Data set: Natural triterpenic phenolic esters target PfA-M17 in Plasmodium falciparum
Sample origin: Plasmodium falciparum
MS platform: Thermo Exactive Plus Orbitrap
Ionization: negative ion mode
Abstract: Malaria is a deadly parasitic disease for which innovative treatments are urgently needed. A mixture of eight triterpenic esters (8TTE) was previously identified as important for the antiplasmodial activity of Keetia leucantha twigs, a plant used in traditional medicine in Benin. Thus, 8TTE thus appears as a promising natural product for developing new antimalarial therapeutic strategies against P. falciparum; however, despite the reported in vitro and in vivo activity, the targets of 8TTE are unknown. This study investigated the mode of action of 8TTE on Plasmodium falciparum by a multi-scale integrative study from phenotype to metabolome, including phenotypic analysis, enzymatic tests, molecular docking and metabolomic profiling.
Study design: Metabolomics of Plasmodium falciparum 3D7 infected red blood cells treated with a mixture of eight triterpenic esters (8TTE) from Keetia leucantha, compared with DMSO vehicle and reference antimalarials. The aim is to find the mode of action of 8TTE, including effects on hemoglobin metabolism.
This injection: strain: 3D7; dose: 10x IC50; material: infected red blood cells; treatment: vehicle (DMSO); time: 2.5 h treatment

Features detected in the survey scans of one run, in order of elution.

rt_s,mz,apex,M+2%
1133,399.286,2.1e6,-
1133,368.280,1.3e6,-
1133,281.187,1.2e6,-
1133,437.301,1.1e6,-
1133,394.296,1.0e6,-
1133,398.291,7.1e5,-
1134,315.192,1.1e6,-
1134,453.333,6.2e5,-
1134,299.186,6.2e5,-
1134,336.194,5.8e5,-
1134,340.285,5.5e5,-
1134,583.432,5.3e5,-
1134,267.135,5.2e5,-
1134,366.264,5.0e5,-
1134,409.306,2.1e6,-
1134,293.187,1.5e6,-
1134,440.301,1.2e6,-
1134,254.212,1.1e6,-
1134,599.427,9.7e5,-
1134,496.375,5.7e5,-
1135,543.364,3.2e6,-
1135,352.189,3.1e6,30
1135,384.258,8.4e5,-
1135,386.291,5.5e5,-
1135,615.422,5.3e5,-
1136,327.228,5.0e6,-
1136,282.171,4.1e6,-
1136,291.184,2.0e6,-
1136,267.207,1.5e6,-
1136,482.359,1.2e6,-
1136,293.181,7.2e5,-
1136,601.479,5.5e5,-
1136,297.170,1.6e6,-
1136,266.212,7.8e5,-
1137,410.290,5.0e6,-
1137,551.406,5.9e5,-
1137,267.171,5.5e5,-
1137,255.207,3.8e6,-
1137,308.259,3.0e6,-
1137,384.275,1.9e6,69
1137,306.165,8.1e5,-
1137,324.181,7.8e5,-
1137,469.364,6.8e5,-
1137,526.458,5.9e5,-
1137,304.212,5.1e5,-
1138,338.270,3.8e6,-
1138,495.343,2.9e6,-
1138,384.239,2.5e6,-
1138,565.385,1.4e6,-
1138,553.458,6.7e5,-
1138,471.379,6.2e5,-
1138,264.196,2.5e6,-
1138,304.168,2.4e6,-
1138,368.316,1.7e6,-
1138,526.385,1.2e6,-
1138,389.244,1.0e6,-
1138,346.240,9.3e5,-
1138,344.207,9.1e5,-
1138,553.421,8.8e5,-
1138,581.489,7.5e5,-
1138,607.468,5.9e5,-
1138,512.369,5.4e5,-
1139,412.306,1.0e6,-
1139,299.197,7.8e5,-
1139,424.343,6.3e5,-
1139,279.160,6.3e5,-
1139,335.197,6.1e5,-
1139,443.348,6.3e5,-
1140,313.165,2.2e6,-
1140,334.249,1.7e6,15
1141,511.374,4.1e6,-
1141,569.380,6.1e5,-
1141,512.406,5.3e5,-
1141,328.285,4.3e6,-
1141,329.244,3.3e6,-
1141,542.417,2.8e6,-
1141,335.210,2.4e6,32
1141,525.390,1.4e6,-
1141,577.432,5.9e5,-
1142,469.328,2.3e6,-
1142,498.391,2.2e6,-
1142,610.442,1.9e6,-
1142,319.215,1.6e6,-
1142,348.200,1.3e6,-
1142,415.281,1.3e6,-
1142,304.193,1.3e6,-
1142,380.207,1.0e6,-
1142,489.354,9.7e5,-
1142,459.343,9.1e5,-
1142,543.401,7.4e5,-
1142,499.375,7.3e5,-
1142,526.422,7.1e5,-
1142,580.432,6.7e5,-
1142,594.448,5.6e5,-
1142,367.223,5.5e5,-
1142,372.219,5.3e6,-
1142,294.170,3.0e6,-
1142,281.223,2.5e6,-
1142,346.178,2.4e6,31
1142,935.224,2.4e6,14
1142,566.416,2.2e6,-
1142,357.275,2.2e6,-
1142,537.354,1.9e6,-
1142,416.226,1.3e6,-
1142,523.374,1.3e6,-
1142,278.152,1.3e6,-
1142,371.223,1.2e6,-
1142,593.416,1.1e6,-
1142,557.380,9.9e5,-
1142,467.610,8.7e5,-
1142,611.427,7.6e5,-
1142,609.411,7.2e5,-
1142,415.230,6.5e5,-
1142,524.406,5.1e5,-
1143,381.275,2.5e6,-
1143,607.396,1.1e6,-
1143,315.180,1.0e6,-
1143,580.405,9.1e5,-
1143,347.204,6.3e5,-
1143,529.385,5.7e5,-
1143,395.327,5.1e5,-
1143,467.348,5.1e5,-
1143,250.217,1.1e6,-
1143,623.390,1.0e6,-
1143,591.401,9.2e5,-
1143,320.199,6.0e5,-
1143,634.442,5.8e5,-
1144,285.218,1.6e6,-
1144,623.499,1.2e6,-
1144,555.364,1.1e6,-
1144,555.473,1.0e6,-
1144,595.432,8.3e5,-
1145,374.308,3.7e6,-
1145,539.369,2.3e6,-
1145,346.259,1.4e6,-
1145,581.380,1.3e6,-
1145,294.207,1.2e6,-
1145,373.311,8.7e5,-
1145,527.406,8.5e5,-
1145,384.311,5.3e5,-
1145,332.244,1.8e6,-
1145,273.170,9.9e5,-
1145,568.395,6.7e5,-
1145,303.192,5.2e5,-
1146,471.343,2.7e6,-
1146,341.196,1.7e6,-
1146,541.458,1.3e6,-
1146,418.206,7.3e5,-
1146,385.234,5.5e5,-
1147,537.390,1.8e6,21
1147,605.416,9.5e5,-
1147,358.259,8.6e5,-
1147,607.505,6.9e5,-
1147,383.255,5.2e6,-
1147,344.244,4.8e6,-
1147,339.228,3.0e6,-
1147,314.233,1.8e6,-
1147,330.184,1.3e6,-
1147,608.390,1.2e6,-
1147,541.349,1.1e6,-
1147,521.359,1.1e6,-
1147,269.175,9.8e5,-
1147,275.186,9.6e5,-
1147,582.411,8.5e5,-
1147,409.343,5.0e5,-
1148,385.307,3.0e6,-
1148,399.249,1.8e6,-
1148,382.259,1.4e6,-
1148,436.306,1.3e6,-
1148,264.137,8.8e5,-
1148,457.328,7.9e5,-
1148,334.179,6.7e5,-
1148,262.181,6.1e5,-
1148,332.181,5.2e5,-
1148,266.212,4.5e6,-
1148,412.270,3.1e6,-
1148,358.223,2.8e6,-
1148,627.422,7.8e5,-
1148,509.395,6.8e5,-
1148,408.311,6.8e5,-
1148,302.189,5.4e5,-
1149,434.265,4.2e6,-
1149,374.244,1.4e6,-
1149,394.223,6.2e5,-
1150,352.189,4.1e6,33
1150,629.401,1.6e6,-
1150,281.175,5.0e6,-
1150,335.210,3.1e6,-
1150,288.217,3.1e6,-
1150,375.249,2.9e6,-
1150,407.254,1.8e6,-
1150,543.364,1.8e6,-
1150,458.312,1.1e6,-
1150,337.207,9.8e5,-
1150,513.354,7.8e5,-
1150,296.150,6.2e5,-
1150,404.265,5.9e5,-
1150,386.291,5.7e5,-
1151,601.406,3.0e6,-
1151,380.244,2.8e6,-
